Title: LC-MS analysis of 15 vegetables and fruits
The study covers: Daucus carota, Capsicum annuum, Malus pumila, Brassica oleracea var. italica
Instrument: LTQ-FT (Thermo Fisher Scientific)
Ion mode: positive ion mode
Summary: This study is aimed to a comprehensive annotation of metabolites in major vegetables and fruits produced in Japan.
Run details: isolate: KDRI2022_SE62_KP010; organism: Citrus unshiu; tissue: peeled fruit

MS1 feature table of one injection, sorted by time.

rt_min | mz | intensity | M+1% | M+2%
38.01 | 330.238 | 8.0e4 | - | -
38.01 | 910.275 | 4.2e4 | - | -
38.01 | 248.113 | 1.6e4 | - | -
38.08 | 471.185 | 8.2e4 | 32 | -
38.08 | 755.200 | 3.7e4 | - | -
38.08 | 676.596 | 3.2e4 | - | -
38.08 | 527.152 | 2.9e4 | - | -
38.08 | 392.131 | 2.9e4 | - | -
38.08 | 673.636 | 2.0e4 | - | -
38.14 | 394.232 | 2.3e4 | - | -
38.14 | 408.105 | 1.9e4 | - | -
38.14 | 212.091 | 1.5e4 | - | -
38.14 | 753.340 | 1.4e4 | - | -
38.20 | 517.217 | 4.3e4 | - | -
38.20 | 342.238 | 3.7e4 | - | -
38.20 | 511.178 | 3.1e4 | - | -
38.20 | 401.276 | 2.6e4 | - | -
38.20 | 385.244 | 1.4e4 | - | -
38.23 | 773.206 | 2.5e4 | - | -
38.23 | 315.070 | 2.1e4 | - | -
38.28 | 390.176 | 5.5e4 | - | -
38.28 | 676.605 | 1.8e4 | - | -
38.35 | 387.128 | 2.4e4 | - | -
38.44 | 553.189 | 8.7e4 | - | -
38.44 | 569.162 | 6.2e4 | - | -
38.44 | 739.330 | 5.5e4 | - | -
38.44 | 329.149 | 5.2e4 | - | -
38.44 | 330.239 | 3.2e4 | - | -
38.44 | 585.127 | 3.1e4 | - | -
38.44 | 576.265 | 3.1e4 | - | -
38.58 | 399.260 | 4.9e4 | - | -
38.58 | 612.200 | 3.8e4 | - | -
38.58 | 477.177 | 2.6e4 | - | -
38.58 | 508.238 | 2.3e4 | - | -
38.58 | 195.087 | 1.9e4 | - | -
38.64 | 517.229 | 3.4e4 | - | -
38.70 | 404.118 | 1.1e5 | - | -
38.74 | 675.321 | 2.4e4 | - | -
38.74 | 199.029 | 1.6e4 | - | -
38.81 | 649.176 | 4.9e4 | - | -
38.81 | 616.843 | 2.1e4 | - | -
38.86 | 661.787 | 6.8e4 | - | -
38.86 | 346.149 | 6.1e4 | - | -
38.86 | 722.139 | 4.7e4 | - | -
38.86 | 959.681 | 4.2e4 | - | -
38.86 | 626.971 | 2.7e4 | - | -
38.86 | 611.951 | 2.6e4 | - | -
38.86 | 627.010 | 2.1e4 | - | -
38.86 | 627.484 | 1.6e4 | - | -
38.90 | 935.305 | 1.0e5 | - | -
38.90 | 674.483 | 7.7e4 | - | -
38.90 | 962.244 | 6.3e4 | - | -
38.90 | 843.095 | 5.8e4 | - | -
38.90 | 672.250 | 5.3e4 | - | -
38.90 | 665.147 | 4.8e4 | - | -
38.90 | 697.158 | 3.5e4 | - | -
38.90 | 673.642 | 2.8e4 | - | -
38.90 | 374.182 | 2.1e4 | - | -
38.90 | 626.934 | 1.9e4 | - | -
38.96 | 614.740 | 9.9e4 | - | -
38.96 | 750.203 | 8.1e4 | - | -
38.96 | 609.181 | 6.9e4 | - | -
38.96 | 747.088 | 6.8e4 | - | -
38.96 | 562.953 | 5.2e4 | - | -
38.96 | 447.129 | 5.1e4 | - | -
38.96 | 615.791 | 5.0e4 | - | -
38.96 | 613.689 | 4.4e4 | - | -
38.96 | 427.159 | 4.0e4 | - | -
38.96 | 435.186 | 3.5e4 | - | -
38.96 | 230.102 | 3.2e4 | - | -
38.96 | 627.408 | 3.1e4 | - | -
38.96 | 676.599 | 2.4e4 | - | -
38.96 | 145.050 | 1.4e4 | - | -
39.02 | 195.065 | 1.0e5 | - | -
39.02 | 612.646 | 7.3e4 | - | -
39.02 | 670.712 | 3.6e4 | - | -
39.07 | 374.144 | 6.9e4 | - | -
39.07 | 359.228 | 3.9e4 | - | -
39.07 | 236.092 | 3.9e4 | - | -
39.07 | 207.065 | 3.6e4 | - | -
39.07 | 614.046 | 2.3e4 | - | -
39.14 | 404.155 | 1.1e5 | - | -
39.14 | 549.255 | 7.2e4 | - | -
39.21 | 690.352 | 1.1e5 | - | -
39.21 | 207.138 | 8.6e4 | - | -
39.21 | 502.263 | 3.4e4 | - | -
39.21 | 750.986 | 3.2e4 | - | -
39.21 | 529.228 | 3.1e4 | - | -
39.27 | 289.070 | 8.4e4 | - | -
39.27 | 304.156 | 8.3e4 | - | -
39.33 | 801.207 | 7.9e4 | - | -
39.33 | 279.170 | 5.0e4 | - | -
39.33 | 332.218 | 4.1e4 | - | -
39.40 | 491.212 | 5.6e4 | - | -
39.40 | 964.825 | 4.3e4 | - | -
39.40 | 216.123 | 3.8e4 | - | -
39.46 | 878.234 | 8.7e4 | - | -
39.46 | 248.113 | 1.5e4 | - | -
39.51 | 740.267 | 3.9e4 | - | -
39.51 | 423.090 | 2.2e4 | - | -
39.55 | 887.243 | 6.3e4 | 44 | -
39.55 | 360.212 | 5.0e4 | - | -
39.55 | 385.186 | 4.7e4 | - | -
39.55 | 532.334 | 3.8e4 | - | -
39.60 | 489.196 | 1.0e5 | 30 | -
39.60 | 373.244 | 9.4e4 | - | -
39.60 | 506.225 | 8.2e4 | - | -
39.60 | 223.133 | 4.0e4 | - | -
39.60 | 818.230 | 3.2e4 | - | -
39.60 | 427.159 | 2.3e4 | - | -
39.60 | 439.063 | 2.1e4 | - | -
39.64 | 857.295 | 8.7e4 | - | -
39.64 | 481.133 | 7.7e4 | - | -
39.64 | 425.276 | 6.5e4 | - | -
39.64 | 471.184 | 4.3e4 | - | -
39.64 | 462.195 | 3.9e4 | - | -
39.64 | 445.171 | 2.9e4 | - | -
39.64 | 452.213 | 2.8e4 | - | -
39.64 | 387.165 | 2.3e4 | - | -
39.64 | 747.856 | 1.7e4 | - | -
39.64 | 649.178 | 1.6e4 | - | -
39.71 | 316.223 | 1.1e5 | - | -
39.71 | 561.190 | 8.2e4 | - | -
39.71 | 610.270 | 5.3e4 | - | -
39.71 | 269.138 | 2.7e4 | - | -
39.71 | 611.601 | 1.7e4 | - | -
39.71 | 177.054 | 1.5e4 | - | -
39.79 | 383.097 | 8.6e4 | 22 | -
39.79 | 302.207 | 4.6e4 | - | -
39.79 | 475.215 | 3.2e4 | - | -
39.79 | 611.281 | 1.4e4 | - | -
39.91 | 611.157 | 6.1e4 | 28 | -
39.91 | 361.132 | 1.8e4 | - | -
39.95 | 673.221 | 8.0e4 | - | -
40.02 | 359.228 | 3.6e4 | - | -
40.02 | 680.258 | 3.0e4 | - | -
40.02 | 1124.120 | 2.3e4 | - | -
40.02 | 562.953 | 2.0e4 | - | -
40.09 | 760.280 | 8.9e4 | - | -
40.17 | 346.234 | 4.9e4 | - | -
40.26 | 304.157 | 9.9e4 | - | -
40.26 | 332.218 | 9.1e4 | - | -
40.26 | 360.212 | 5.1e4 | - | -
40.26 | 359.170 | 2.5e4 | - | -
40.26 | 751.768 | 2.0e4 | - | -
40.36 | 381.102 | 4.9e4 | - | -
40.36 | 512.175 | 2.9e4 | - | -
40.41 | 484.202 | 8.0e4 | - | -
40.41 | 510.327 | 3.0e4 | - | -
40.41 | 407.228 | 2.6e4 | - | -
40.41 | 839.165 | 2.3e4 | - | -
40.41 | 423.089 | 1.1e4 | - | -
40.47 | 641.171 | 1.0e5 | - | -
40.47 | 569.296 | 6.0e4 | - | -
40.47 | 687.286 | 5.7e4 | - | -
40.47 | 704.313 | 4.0e4 | - | -
40.47 | 525.232 | 3.0e4 | - | -
40.53 | 494.168 | 1.1e5 | - | -
40.53 | 790.290 | 6.3e4 | - | -
40.53 | 705.320 | 6.2e4 | - | -
40.59 | 487.180 | 8.3e4 | 21 | -
40.59 | 474.198 | 4.9e4 | - | -
40.59 | 380.190 | 3.4e4 | - | -
40.59 | 374.180 | 2.7e4 | - | -
40.65 | 566.243 | 6.5e4 | - | -
40.65 | 223.133 | 4.5e4 | - | -
40.65 | 592.294 | 3.6e4 | - | -
40.65 | 504.207 | 2.8e4 | - | -
40.65 | 309.134 | 2.8e4 | - | -
40.65 | 676.604 | 1.9e4 | - | -
40.72 | 460.217 | 9.8e4 | - | -
40.72 | 327.143 | 8.2e4 | - | -
40.72 | 387.128 | 5.0e4 | - | -
40.72 | 614.293 | 4.5e4 | - | -
40.72 | 281.138 | 3.9e4 | - | -
40.72 | 465.174 | 3.9e4 | - | -
40.72 | 369.154 | 3.5e4 | - | -
40.79 | 195.088 | 1.6e4 | - | -
40.87 | 959.671 | 2.9e4 | - | -
40.87 | 967.429 | 2.6e4 | - | -
40.87 | 531.206 | 2.0e4 | - | -
40.94 | 846.078 | 2.3e4 | - | -
41.02 | 757.220 | 8.1e4 | - | -
41.02 | 959.686 | 3.4e4 | - | -
41.02 | 145.049 | 1.2e4 | - | -
41.09 | 907.249 | 9.2e4 | - | -
41.09 | 675.751 | 7.1e4 | - | -
41.09 | 614.740 | 6.4e4 | - | -
41.09 | 611.608 | 1.7e4 | - | -
41.16 | 437.227 | 6.9e4 | - | -
41.16 | 331.102 | 4.9e4 | - | -
41.16 | 616.848 | 1.8e4 | - | -
41.22 | 665.363 | 9.7e4 | - | -
41.22 | 404.228 | 9.0e4 | - | -
41.22 | 676.597 | 2.0e4 | - | -
41.22 | 399.260 | 1.9e4 | - | -
41.26 | 551.139 | 8.0e4 | - | -
41.26 | 713.192 | 7.4e4 | - | -
41.26 | 225.148 | 5.6e4 | - | -
41.26 | 613.167 | 2.2e4 | - | -
